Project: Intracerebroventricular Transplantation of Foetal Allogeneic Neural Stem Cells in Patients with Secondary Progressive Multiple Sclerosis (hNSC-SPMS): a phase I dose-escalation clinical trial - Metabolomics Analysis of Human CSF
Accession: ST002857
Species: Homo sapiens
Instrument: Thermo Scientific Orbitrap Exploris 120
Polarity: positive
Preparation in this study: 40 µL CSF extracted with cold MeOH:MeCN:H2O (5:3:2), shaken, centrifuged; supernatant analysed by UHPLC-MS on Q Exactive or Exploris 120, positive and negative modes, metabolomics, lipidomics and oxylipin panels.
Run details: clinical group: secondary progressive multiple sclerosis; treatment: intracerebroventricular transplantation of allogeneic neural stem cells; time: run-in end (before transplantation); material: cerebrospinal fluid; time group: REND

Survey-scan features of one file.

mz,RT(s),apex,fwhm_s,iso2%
155.994,71,6.9e4,40,-
149.956,71,9.1e4,3,-
255.376,71,8.0e4,3,-
171.993,72,3.3e5,46,-
98.016,72,7.0e4,7,-
345.931,72,4.7e4,7,-
112.520,72,5.8e4,7,-
239.237,72,1.3e5,55,-
555.176,72,8.7e4,63,-
96.961,72,5.5e4,46,-
114.967,73,7.6e4,43,-
155.003,73,6.9e4,6,-
270.214,73,5.0e4,42,-
124.039,73,1.1e5,79,-
244.998,73,8.8e4,6,-
237.221,73,1.0e5,72,-
300.261,73,6.2e4,65,-
91.028,73,5.1e4,25,-
101.509,74,1.7e5,59,-
119.029,74,7.5e4,3,-
90.507,74,5.4e5,19,-
181.996,74,5.2e4,22,-
122.068,74,4.5e4,55,-
373.105,74,4.7e4,13,-
273.097,74,1.4e5,83,-
183.986,75,8.3e4,53,-
131.904,75,6.7e4,59,-
281.051,75,5.4e4,47,-
91.505,75,2.3e5,68,-
115.964,76,2.0e5,29,-
314.277,76,1.7e5,67,-
117.530,76,7.8e4,22,-
284.295,77,5.7e4,41,-
97.969,77,4.6e4,26,-
119.029,77,7.2e4,2,-
87.505,77,5.1e4,5,-
112.520,77,6.1e4,4,-
159.962,77,5.7e4,36,-
154.967,78,1.1e5,59,-
101.012,78,7.8e4,8,-
86.006,78,8.5e4,28,-
155.107,78,6.1e4,36,-
130.967,78,2.7e5,43,-
109.515,78,6.9e4,29,-
263.237,78,5.6e4,50,-
121.065,79,4.1e5,59,-
87.081,79,2.6e5,50,-
101.096,79,1.7e5,52,-
143.959,79,7.5e4,5,-
241.884,79,5.0e4,30,-
112.528,79,5.3e5,63,-
224.067,79,6.2e4,40,-
119.029,79,7.3e4,2,-
83.086,79,5.5e4,43,-
225.043,79,5.1e4,59,-
90.009,80,7.0e5,64,-
133.975,80,5.6e4,53,-
294.863,80,5.2e4,21,-
98.016,80,7.0e4,2,-
259.894,80,4.9e4,38,-
84.081,80,1.1e5,28,-
367.150,80,9.1e4,12,-
234.947,80,1.4e5,38,-
88.509,81,6.8e5,65,-
143.040,81,9.7e4,37,-
369.352,81,9.1e4,66,-
105.016,81,4.8e4,34,-
138.055,81,4.7e4,22,-
148.977,81,2.7e5,43,-
146.053,81,6.9e4,36,-
313.274,81,7.8e5,70,-
87.506,81,5.8e4,4,-
338.342,81,4.8e4,64,-
99.013,81,4.5e5,63,-
167.055,82,1.9e5,58,-
298.082,82,8.1e4,58,-
318.887,82,5.0e4,40,-
69.070,82,4.4e4,17,-
135.081,82,5.9e4,38,-
176.013,82,9.7e4,22,-
266.884,82,8.2e4,6,-
119.029,82,8.0e4,3,-
213.076,82,7.5e4,81,-
113.030,82,5.3e4,21,-
102.509,82,4.9e4,16,-
70.013,83,1.5e5,40,-
282.910,83,7.7e4,27,-
304.892,83,7.4e4,35,-
77.001,83,6.3e4,21,-
170.488,83,5.3e4,13,-
130.008,83,8.6e4,45,-
299.079,83,6.6e4,52,-
145.035,83,5.5e4,24,-
91.028,83,5.3e4,13,-
188.000,83,9.4e4,43,-
101.060,83,7.5e4,20,-
140.962,83,7.3e4,40,-
112.520,83,5.7e4,4,-
88.004,83,6.6e4,25,-
148.019,83,5.8e4,22,-
331.916,83,5.0e4,29,-
114.972,84,1.6e5,51,-
160.964,84,1.0e5,55,-
161.970,84,7.9e4,55,-
143.959,84,7.7e4,24,-
78.999,84,7.7e4,13,-
90.007,84,2.2e5,45,-
90.005,84,1.2e5,42,-
129.979,84,5.6e4,41,-
128.904,84,6.4e4,55,-
156.966,84,1.4e5,36,-
100.014,85,2.0e5,52,-
149.956,85,9.8e4,6,-
292.376,85,7.9e4,6,-
120.024,85,6.5e4,28,-
107.518,85,5.8e4,24,-
296.038,85,4.9e4,44,-
176.972,86,4.1e5,45,-
303.884,86,8.4e4,11,-
267.268,86,6.0e4,30,-
120.526,86,5.9e4,12,-
275.889,86,4.9e4,33,-
113.071,86,4.7e4,29,-
87.506,86,4.7e4,5,-
299.062,86,1.1e5,58,-
464.130,86,2.8e5,60,-
153.949,86,1.6e5,58,-
157.086,86,5.9e4,49,-
121.084,86,5.5e4,14,-
158.003,87,4.1e5,46,-
112.520,87,5.3e4,4,-
160.972,87,4.7e4,33,-
149.060,87,4.6e4,15,-
297.082,87,3.6e5,67,-
182.962,87,6.1e4,38,-
269.248,87,5.2e4,48,-
249.957,87,4.9e4,40,-
145.954,87,4.6e4,16,-
120.081,87,5.7e5,14,-
305.899,87,5.9e4,19,-
111.530,87,4.8e4,25,-
184.986,88,3.7e5,41,-
119.528,88,1.3e5,40,-
110.542,88,5.2e4,27,-
109.101,88,5.0e4,59,-
167.090,88,4.8e5,14,-
103.039,88,2.0e5,53,-
119.086,89,5.2e5,66,-
200.972,89,2.4e5,59,-
341.269,89,1.1e5,59,-
86.506,89,5.7e4,15,-
157.974,89,8.9e4,51,-
181.996,90,5.4e4,12,-
276.897,90,9.8e4,30,-
456.168,90,7.6e4,40,-
163.965,90,4.6e4,27,-
156.066,90,4.5e4,58,-
287.889,90,1.7e5,24,-
171.959,91,7.0e4,62,-
112.520,91,4.7e4,3,-
119.029,91,8.9e4,2,-
98.016,91,8.3e4,4,-
101.012,92,7.2e4,16,-
142.962,92,1.2e5,55,-
142.959,92,8.7e4,49,-
100.076,92,3.4e5,68,-
151.950,92,2.3e5,60,-
108.518,92,1.4e5,36,-
257.248,93,5.8e4,37,-
102.509,93,5.0e4,8,-
98.016,93,5.9e4,3,-
113.060,93,6.6e4,56,-
68.993,94,4.9e5,49,-
169.960,95,9.0e4,47,-
87.506,95,4.7e4,5,-
328.916,95,4.6e4,32,-
303.253,95,9.6e4,59,-
119.029,95,9.1e4,4,-
183.988,95,1.8e5,60,-
243.159,96,4.7e4,30,-
113.030,96,4.5e4,12,-
90.507,96,4.4e5,14,-
123.055,96,5.3e4,65,-
98.016,97,6.4e4,5,-
295.227,97,5.8e4,14,-
167.963,97,1.6e5,41,-
149.953,98,3.8e5,59,-
119.029,98,6.9e4,5,-
281.248,98,1.4e5,63,-
87.506,98,4.6e4,2,-
441.189,99,8.5e4,21,-
235.960,99,5.7e4,9,-
157.086,99,5.2e4,2,-
112.520,99,7.1e4,4,-
224.128,99,6.6e4,15,-
184.961,100,4.5e4,37,-
284.266,101,7.0e4,49,-
235.206,101,7.0e4,65,-
173.081,102,6.9e4,43,-
186.956,102,6.6e5,45,-
